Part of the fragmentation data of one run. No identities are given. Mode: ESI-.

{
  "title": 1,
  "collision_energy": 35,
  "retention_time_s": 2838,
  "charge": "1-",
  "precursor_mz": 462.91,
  "data": [[404.78,1.000],[405.84,0.171],[403.80,0.116],[220.92,0.053],[218.85,0.047]]
}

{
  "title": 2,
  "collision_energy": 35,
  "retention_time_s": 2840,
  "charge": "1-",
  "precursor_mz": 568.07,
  "data": [[347.84,1.000],[207.00,0.197],[304.07,0.160],[520.76,0.080],[348.77,0.060],[522.53,0.055],[219.02,0.044]]
}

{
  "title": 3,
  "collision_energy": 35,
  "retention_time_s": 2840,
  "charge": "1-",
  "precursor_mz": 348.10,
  "data": [[303.99,1.000],[207.01,0.951],[290.84,0.276],[305.00,0.184],[208.00,0.112]]
}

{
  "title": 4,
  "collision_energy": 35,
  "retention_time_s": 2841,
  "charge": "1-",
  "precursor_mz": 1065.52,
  "data": [[933.38,1.000],[903.31,0.467],[934.43,0.448],[609.27,0.389],[904.30,0.315],[1020.17,0.207],[771.41,0.202],[1047.61,0.197],[916.41,0.162],[610.35,0.145],[1021.21,0.120],[905.91,0.096],[718.09,0.082],[717.27,0.074],[915.24,0.070],[1048.69,0.050],[772.25,0.047]]
}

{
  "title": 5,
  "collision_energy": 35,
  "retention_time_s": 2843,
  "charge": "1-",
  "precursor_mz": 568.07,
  "data": [[347.82,1.000],[304.11,0.227],[207.02,0.168],[520.86,0.145],[521.90,0.123],[548.83,0.057],[500.03,0.050]]
}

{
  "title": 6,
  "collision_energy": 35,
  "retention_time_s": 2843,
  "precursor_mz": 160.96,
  "data": [[160.84,1.000],[124.96,0.601],[117.16,0.141],[100.85,0.046],[89.09,0.039],[125.99,0.039],[115.21,0.036],[130.10,0.032],[84.72,0.026]]
}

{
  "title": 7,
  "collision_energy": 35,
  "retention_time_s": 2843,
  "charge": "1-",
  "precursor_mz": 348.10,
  "data": [[304.03,1.000],[206.96,0.939],[290.91,0.267],[305.03,0.191],[207.94,0.120]]
}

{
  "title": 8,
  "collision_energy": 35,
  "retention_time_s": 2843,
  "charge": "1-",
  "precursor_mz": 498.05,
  "data": [[453.89,1.000],[308.97,0.681],[410.01,0.314],[455.01,0.265],[309.95,0.182],[435.91,0.141],[311.14,0.077],[410.98,0.058]]
}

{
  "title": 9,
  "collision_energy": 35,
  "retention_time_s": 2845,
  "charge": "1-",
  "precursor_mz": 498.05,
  "data": [[453.93,1.000],[309.02,0.745],[409.99,0.308],[455.02,0.262],[310.00,0.175],[436.02,0.156],[411.11,0.078],[311.09,0.074]]
}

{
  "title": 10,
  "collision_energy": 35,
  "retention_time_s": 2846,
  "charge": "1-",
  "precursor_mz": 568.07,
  "data": [[347.83,1.000],[520.90,0.217],[207.02,0.184],[304.03,0.170],[521.79,0.107],[218.62,0.054],[432.25,0.049],[500.84,0.048],[522.95,0.043]]
}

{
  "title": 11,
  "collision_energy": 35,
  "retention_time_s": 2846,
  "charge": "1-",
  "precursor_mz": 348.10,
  "data": [[206.95,1.000],[304.06,0.963],[290.90,0.280],[305.05,0.182],[208.10,0.105]]
}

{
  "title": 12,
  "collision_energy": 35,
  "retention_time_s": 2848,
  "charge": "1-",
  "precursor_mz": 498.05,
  "data": [[453.92,1.000],[308.93,0.807],[410.01,0.359],[454.94,0.270],[435.95,0.209],[309.93,0.167],[411.11,0.089],[311.09,0.071],[326.98,0.041]]
}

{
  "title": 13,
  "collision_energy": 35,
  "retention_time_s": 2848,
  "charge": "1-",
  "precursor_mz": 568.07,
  "data": [[347.86,1.000],[520.85,0.524],[521.83,0.305],[206.99,0.232],[304.17,0.174],[520.11,0.095],[522.92,0.073],[500.48,0.054],[219.09,0.045],[498.67,0.042],[506.15,0.040]]
}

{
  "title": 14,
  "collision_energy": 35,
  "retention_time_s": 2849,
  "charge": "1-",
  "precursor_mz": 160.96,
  "data": [[160.94,1.000],[124.85,0.726],[126.02,0.127],[72.94,0.074],[101.25,0.069],[88.97,0.056],[116.11,0.055],[117.86,0.036],[128.92,0.036],[115.02,0.033]]
}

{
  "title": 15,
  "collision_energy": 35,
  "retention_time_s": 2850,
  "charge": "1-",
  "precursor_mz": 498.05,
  "data": [[453.91,1.000],[309.03,0.737],[409.99,0.318],[454.90,0.235],[436.06,0.148],[309.99,0.135],[411.04,0.079],[311.10,0.063]]
}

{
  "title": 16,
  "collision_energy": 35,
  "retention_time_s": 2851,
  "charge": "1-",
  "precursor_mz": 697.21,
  "data": [[347.95,1.000],[599.35,0.710],[537.96,0.489],[638.57,0.439],[652.94,0.436],[619.10,0.436],[651.39,0.326],[592.73,0.302],[304.08,0.300],[493.96,0.299],[347.31,0.291],[653.92,0.282],[619.98,0.254],[560.75,0.209],[593.39,0.207],[601.37,0.203],[650.18,0.191],[640.94,0.179],[600.26,0.177],[627.69,0.157],[207.14,0.155],[656.10,0.153],[578.50,0.135],[637.34,0.129],[535.23,0.119],[575.02,0.095],[539.06,0.093],[610.14,0.091]]
}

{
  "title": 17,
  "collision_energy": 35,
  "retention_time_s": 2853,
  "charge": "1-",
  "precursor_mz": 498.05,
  "data": [[453.95,1.000],[309.03,0.769],[409.98,0.310],[454.89,0.221],[309.98,0.173],[435.91,0.170],[411.09,0.066],[311.05,0.061]]
}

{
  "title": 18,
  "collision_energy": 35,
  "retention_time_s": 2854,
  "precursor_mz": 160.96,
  "data": [[160.91,1.000],[124.90,0.603],[131.06,0.130],[142.78,0.092],[112.85,0.066],[127.05,0.050],[132.70,0.042],[126.15,0.041],[116.96,0.041]]
}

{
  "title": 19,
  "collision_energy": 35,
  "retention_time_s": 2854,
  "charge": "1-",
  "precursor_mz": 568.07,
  "data": [[347.87,1.000],[520.82,0.595],[207.08,0.213],[304.03,0.190],[521.87,0.141],[500.55,0.066],[349.04,0.045],[522.80,0.043],[498.82,0.043]]
}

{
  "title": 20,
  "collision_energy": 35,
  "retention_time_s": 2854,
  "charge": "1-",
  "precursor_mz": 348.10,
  "data": [[207.09,1.000],[303.98,0.983],[290.83,0.288],[305.00,0.211],[208.01,0.122],[292.84,0.041]]
}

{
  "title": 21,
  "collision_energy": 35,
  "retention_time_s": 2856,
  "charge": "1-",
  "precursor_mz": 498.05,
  "data": [[453.89,1.000],[308.97,0.779],[410.04,0.282],[454.91,0.213],[436.02,0.155],[310.00,0.145],[411.09,0.093],[311.06,0.049]]
}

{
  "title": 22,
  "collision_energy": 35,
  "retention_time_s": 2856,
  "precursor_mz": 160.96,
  "data": [[160.91,1.000],[124.88,0.765],[126.84,0.123],[126.01,0.105],[88.96,0.068],[96.93,0.044],[112.89,0.040],[84.89,0.039]]
}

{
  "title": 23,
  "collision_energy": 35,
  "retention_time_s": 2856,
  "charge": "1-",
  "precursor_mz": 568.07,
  "data": [[347.84,1.000],[520.93,0.308],[207.03,0.246],[522.04,0.134],[303.95,0.128],[520.26,0.090],[218.77,0.060],[348.95,0.048],[523.22,0.044],[498.53,0.042]]
}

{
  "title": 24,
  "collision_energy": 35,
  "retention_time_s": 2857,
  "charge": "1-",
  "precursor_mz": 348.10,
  "data": [[206.92,1.000],[304.02,0.970],[290.85,0.287],[305.08,0.185],[207.97,0.144]]
}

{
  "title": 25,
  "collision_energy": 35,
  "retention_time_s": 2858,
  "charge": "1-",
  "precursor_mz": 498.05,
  "data": [[453.92,1.000],[309.01,0.726],[410.10,0.364],[454.97,0.266],[310.10,0.167],[436.08,0.146],[311.10,0.089],[411.06,0.064],[376.24,0.047]]
}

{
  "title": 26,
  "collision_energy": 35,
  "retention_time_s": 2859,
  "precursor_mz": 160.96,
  "data": [[160.92,1.000],[125.02,0.435],[131.04,0.083],[88.76,0.024],[116.87,0.023],[84.94,0.018],[126.19,0.018]]
}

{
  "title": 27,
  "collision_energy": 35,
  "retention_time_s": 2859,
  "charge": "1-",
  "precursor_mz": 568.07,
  "data": [[347.89,1.000],[207.06,0.161],[520.95,0.155],[304.06,0.141],[521.97,0.091],[218.93,0.056]]
}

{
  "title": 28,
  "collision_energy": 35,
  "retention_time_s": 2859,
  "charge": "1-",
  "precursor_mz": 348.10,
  "data": [[304.01,1.000],[207.04,0.999],[290.86,0.301],[305.05,0.193],[208.06,0.126]]
}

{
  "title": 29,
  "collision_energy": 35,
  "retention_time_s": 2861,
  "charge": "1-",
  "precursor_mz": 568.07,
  "data": [[347.76,1.000],[207.04,0.253],[304.03,0.223],[520.94,0.128],[521.86,0.100],[498.81,0.062],[522.92,0.053],[348.89,0.051]]
}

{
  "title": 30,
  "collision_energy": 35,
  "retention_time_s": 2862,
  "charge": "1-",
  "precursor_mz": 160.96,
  "data": [[124.95,1.000],[160.99,0.981],[96.78,0.080],[126.91,0.065],[100.99,0.050],[144.91,0.050]]
}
